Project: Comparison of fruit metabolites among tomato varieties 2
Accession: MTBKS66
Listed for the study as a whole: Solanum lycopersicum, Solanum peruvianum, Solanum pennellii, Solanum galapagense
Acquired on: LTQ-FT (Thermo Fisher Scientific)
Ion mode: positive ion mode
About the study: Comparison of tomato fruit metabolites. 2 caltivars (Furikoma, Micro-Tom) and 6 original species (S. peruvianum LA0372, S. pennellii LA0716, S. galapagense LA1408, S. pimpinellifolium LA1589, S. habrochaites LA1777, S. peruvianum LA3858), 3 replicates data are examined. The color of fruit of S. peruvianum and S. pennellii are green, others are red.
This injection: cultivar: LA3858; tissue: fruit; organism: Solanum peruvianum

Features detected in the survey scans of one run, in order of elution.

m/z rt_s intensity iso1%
376.041 1338 2.7e5 -
547.288 1340 1.2e5 -
546.783 1341 1.0e5 -
235.181 1348 3.5e5 15
450.228 1348 1.1e5 -
1004.544 1350 2.9e5 49
502.775 1350 1.3e5 -
489.140 1352 1.1e5 20
380.033 1352 1.1e5 16
330.134 1353 5.5e5 18
235.181 1353 3.7e5 12
378.035 1357 3.6e5 15
1134.537 1359 8.9e4 68
450.228 1361 1.2e5 17
1069.539 1363 5.2e5 116
617.318 1366 1.1e5 -
609.282 1368 3.4e5 34
235.181 1372 3.6e5 -
1136.556 1376 2.1e6 62
568.780 1376 1.9e6 55
680.404 1376 1.7e6 40
758.377 1376 3.3e5 -
457.157 1376 3.0e5 12
609.287 1376 2.6e5 -
577.293 1376 1.4e5 81
810.927 1376 1.2e5 -
487.754 1376 1.1e5 -
974.504 1376 1.0e5 -
619.212 1376 7.0e4 -
568.770 1377 3.1e5 39
1136.477 1377 7.5e4 -
142.098 1377 7.2e4 -
518.349 1379 7.5e4 -
592.422 1381 2.9e5 37
1049.577 1381 2.8e5 29
524.789 1381 2.6e5 55
533.302 1381 8.3e4 -
300.123 1383 7.1e4 -
235.181 1384 3.2e5 -
142.098 1391 6.8e4 8
551.176 1395 1.1e5 30
235.180 1405 3.6e5 -
380.033 1405 9.9e4 -
521.165 1407 1.9e5 26
679.297 1408 1.7e5 33
330.134 1408 1.6e5 -
235.180 1410 3.6e5 15
380.032 1412 1.1e5 -
1089.494 1424 1.2e5 -
1089.995 1424 7.6e4 -
300.123 1428 1.4e5 -
343.102 1431 1.1e5 16
235.180 1433 3.5e5 15
638.223 1442 7.3e4 -
608.212 1444 1.9e5 30
235.181 1446 3.1e5 -
235.180 1449 3.3e5 -
235.181 1453 3.3e5 -
330.133 1453 2.8e5 16
608.212 1459 7.6e4 31
235.180 1469 3.6e5 16
235.181 1482 3.1e5 -
235.180 1490 3.5e5 -
224.185 1503 1.7e5 9
207.159 1503 9.4e4 11
284.128 1506 9.2e4 16
235.180 1508 3.3e5 -
224.186 1508 1.5e5 -
235.180 1519 3.4e5 1
235.180 1532 3.4e5 -
314.138 1532 2.3e5 17
235.181 1536 3.3e5 -
380.033 1536 1.1e5 -
619.207 1539 1.3e5 22
965.457 1539 1.0e5 50
235.180 1553 3.5e5 13
380.032 1565 1.3e5 -
314.138 1572 3.0e5 17
235.180 1591 3.6e5 -
235.180 1611 3.6e5 -
235.180 1624 3.6e5 -
235.180 1656 3.5e5 -
235.180 1664 3.4e5 -
235.181 1689 3.1e5 -
235.180 1693 3.6e5 -
235.181 1710 3.3e5 -
235.180 1717 3.6e5 15
235.181 1728 3.5e5 14
235.180 1741 3.7e5 -
235.180 1758 3.9e5 13
235.180 1820 3.9e5 15
316.284 1822 4.7e5 17
235.181 1829 3.2e5 -
235.180 1833 4.0e5 -
540.612 1838 7.7e4 -
235.180 1851 3.9e5 15
235.181 1865 3.6e5 -
235.180 1878 3.8e5 -
318.300 1888 6.1e5 -
235.180 1888 3.8e5 14
